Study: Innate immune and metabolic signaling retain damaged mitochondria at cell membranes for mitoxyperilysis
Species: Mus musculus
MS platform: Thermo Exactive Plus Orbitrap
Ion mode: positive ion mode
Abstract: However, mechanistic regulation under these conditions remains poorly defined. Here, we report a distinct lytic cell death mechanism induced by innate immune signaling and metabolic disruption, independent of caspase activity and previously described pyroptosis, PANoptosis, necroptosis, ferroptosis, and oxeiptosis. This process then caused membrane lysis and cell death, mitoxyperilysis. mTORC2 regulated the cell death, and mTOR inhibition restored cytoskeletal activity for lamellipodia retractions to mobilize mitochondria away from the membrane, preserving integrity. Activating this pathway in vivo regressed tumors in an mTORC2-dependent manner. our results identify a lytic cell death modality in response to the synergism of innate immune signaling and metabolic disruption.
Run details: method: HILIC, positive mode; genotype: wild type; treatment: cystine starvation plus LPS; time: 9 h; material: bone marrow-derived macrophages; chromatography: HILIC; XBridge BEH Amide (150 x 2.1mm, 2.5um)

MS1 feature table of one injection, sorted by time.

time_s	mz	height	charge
857	89.1072	2.3e5	-
857	178.0159	2.2e5	-
857	74.0234	2.2e5	-
857	176.0374	2.2e5	-
857	297.0077	2.1e5	-
857	425.0563	2.0e5	-
859	107.0490	2.1e6	1
859	167.0833	1.6e6	1
859	121.0777	1.5e6	-
859	282.0262	1.2e6	-
859	77.0383	1.1e6	-
859	119.0729	8.5e5	-
859	261.9744	7.2e5	-
859	118.0862	7.0e5	-
859	105.0698	6.6e5	-
859	284.0216	6.1e5	-
859	128.0527	5.2e5	-
859	121.0646	5.1e5	-
859	79.0541	5.0e5	-
859	800.9653	4.9e5	2
859	148.0755	4.5e5	-
859	88.0635	4.1e5	-
859	127.0977	4.1e5	-
859	147.0106	4.1e5	-
859	184.9327	3.0e5	-
859	825.9717	2.9e5	-
859	104.0617	2.7e5	-
859	814.4745	2.4e5	-
859	232.1669	2.4e5	-
859	733.9548	2.3e5	-
859	842.9413	2.2e5	-
859	196.9094	2.1e5	-
861	814.9813	1.0e6	2
861	136.0617	9.6e5	-
861	166.1428	5.7e5	-
861	552.0596	3.0e5	-
861	100.0756	2.8e5	-
861	720.9467	2.7e5	-
861	120.0937	2.3e5	-
861	841.9388	2.3e5	-
861	721.0522	2.3e5	-
861	109.0758	2.2e5	-
861	253.0281	2.1e5	-
861	808.4754	1.8e5	-
864	292.1018	2.5e6	1
864	134.1174	1.4e6	-
864	144.0654	1.4e6	-
864	192.0653	9.9e5	-
864	126.1024	8.9e5	-
864	801.9729	8.2e5	2
864	113.1072	5.1e5	-
864	133.9300	4.3e5	-
864	773.9417	4.3e5	-
864	389.0761	3.8e5	-
864	133.9266	3.7e5	-
864	682.5583	3.5e5	-
864	787.9572	3.0e5	2
864	89.5066	2.7e5	-
864	256.0809	2.6e5	-
864	121.0283	2.2e5	-
866	263.1383	2.6e6	1
866	209.0917	2.3e6	-
866	88.0756	1.8e6	-
866	131.9297	1.2e6	-
866	433.2468	9.3e5	-
866	126.0548	9.3e5	-
866	678.9004	8.2e5	-
866	168.0653	6.9e5	-
866	302.2064	6.8e5	-
866	222.0968	6.8e5	-
866	132.1415	6.4e5	-
866	158.1650	6.4e5	-
866	223.9946	6.1e5	-
866	751.4223	6.0e5	2
866	520.5081	5.4e5	-
866	700.5693	4.9e5	-
866	174.9532	4.6e5	-
866	266.1081	4.4e5	-
866	86.1172	3.8e5	-
866	81.0447	3.8e5	-
866	146.0434	3.5e5	-
866	222.0297	3.0e5	-
866	231.0793	2.8e5	-
866	80.0494	2.7e5	-
866	126.0216	2.5e5	-
866	223.0138	2.5e5	-
866	239.1055	2.4e5	-
866	182.0809	2.4e5	-
866	94.0650	2.2e5	-
866	186.9299	2.0e5	-
866	170.0810	2.0e5	-
868	265.0241	2.7e6	-
868	248.0421	2.3e6	-
868	221.9974	2.1e6	-
868	84.9112	2.0e6	-
868	301.1435	1.9e6	1
868	129.1385	1.8e6	-
868	263.0237	1.4e6	-
868	133.0988	1.3e6	-
868	172.9562	1.2e6	-
868	355.0918	1.0e6	-
868	281.0979	7.7e5	-
868	267.0204	7.6e5	-
868	85.0283	7.5e5	-
868	126.0660	7.3e5	-
868	87.0934	7.0e5	-
868	112.1119	5.4e5	-
868	227.9904	5.3e5	-
868	369.1506	5.1e5	-
868	269.0167	4.8e5	-
868	189.0575	4.8e5	-
868	265.0207	4.4e5	-
868	165.0212	4.4e5	-
868	294.2265	3.7e5	-
868	245.0761	3.4e5	-
868	117.1021	3.4e5	-
868	113.9636	2.4e5	-
868	204.0687	2.1e5	-
868	337.1415	2.1e5	-
868	289.0684	2.0e5	-
868	154.9772	1.8e5	-
868	130.9329	1.8e5	-
870	259.1468	1.8e6	-
870	250.0375	8.2e5	-
870	797.8824	6.0e5	2
870	778.9029	5.4e5	-
870	90.0629	4.4e5	-
870	113.0475	3.3e5	-
870	852.9358	2.1e5	2
870	245.0892	1.9e5	-
873	98.5119	8.0e5	-
873	110.0199	4.5e5	-
873	235.0742	3.4e5	-
873	739.9853	3.3e5	-
873	464.9852	2.5e5	-
873	297.9301	2.3e5	-
873	201.9666	1.8e5	-
875	412.6195	1.5e6	-
875	377.9108	1.4e6	-
875	400.8372	1.3e6	-
875	383.9021	1.0e6	-
875	488.5497	8.1e5	-
875	408.6249	7.9e5	-
875	562.4816	6.2e5	-
875	558.4869	5.9e5	-
875	220.8988	4.4e5	-
875	760.9136	4.3e5	-
875	464.5596	3.2e5	-
875	314.6967	2.7e5	-
875	312.7000	2.1e5	-
875	466.5577	2.1e5	-
875	485.9146	1.8e5	-
877	379.9079	2.7e6	-
877	381.9050	2.2e6	-
877	775.8518	2.0e6	-
877	754.9221	1.9e6	-
877	777.8490	1.7e6	-
877	756.9193	1.6e6	-
877	796.7815	1.6e6	-
877	410.6221	1.6e6	-
877	752.9251	1.5e6	-
877	773.8547	1.5e6	-
877	798.7786	1.4e6	-
877	340.6843	1.4e6	-
877	484.5550	1.3e6	-
877	486.5523	1.3e6	-
877	794.7844	1.2e6	-
877	402.8344	1.2e6	-
877	779.8461	1.1e6	-
877	758.9164	9.3e5	-
877	750.9280	7.9e5	-
877	560.4843	7.8e5	-
877	91.9663	7.0e5	-
877	266.7523	5.9e5	-
877	330.0576	4.6e5	-
877	218.9017	4.5e5	-
877	79.9896	4.3e5	-
877	190.8231	4.3e5	-
877	434.9083	4.1e5	-
877	388.6293	3.9e5	-
877	390.6265	3.5e5	-
877	462.5623	3.4e5	-
877	564.4791	3.1e5	-
877	432.9112	3.0e5	-
877	372.0680	2.5e5	-
877	385.8994	2.5e5	-
877	93.9634	2.4e5	-
877	386.6324	2.2e5	-
877	489.9088	1.8e5	-
880	356.9814	2.0e6	-
880	733.9939	1.6e6	-
880	362.9727	1.4e6	-
880	735.9910	1.4e6	-
880	731.9969	1.3e6	-
880	106.0862	1.1e6	-
880	737.9882	8.0e5	-
880	729.9998	7.1e5	-
880	197.9726	7.0e5	-
880	199.9696	7.0e5	-
880	413.9788	5.6e5	-
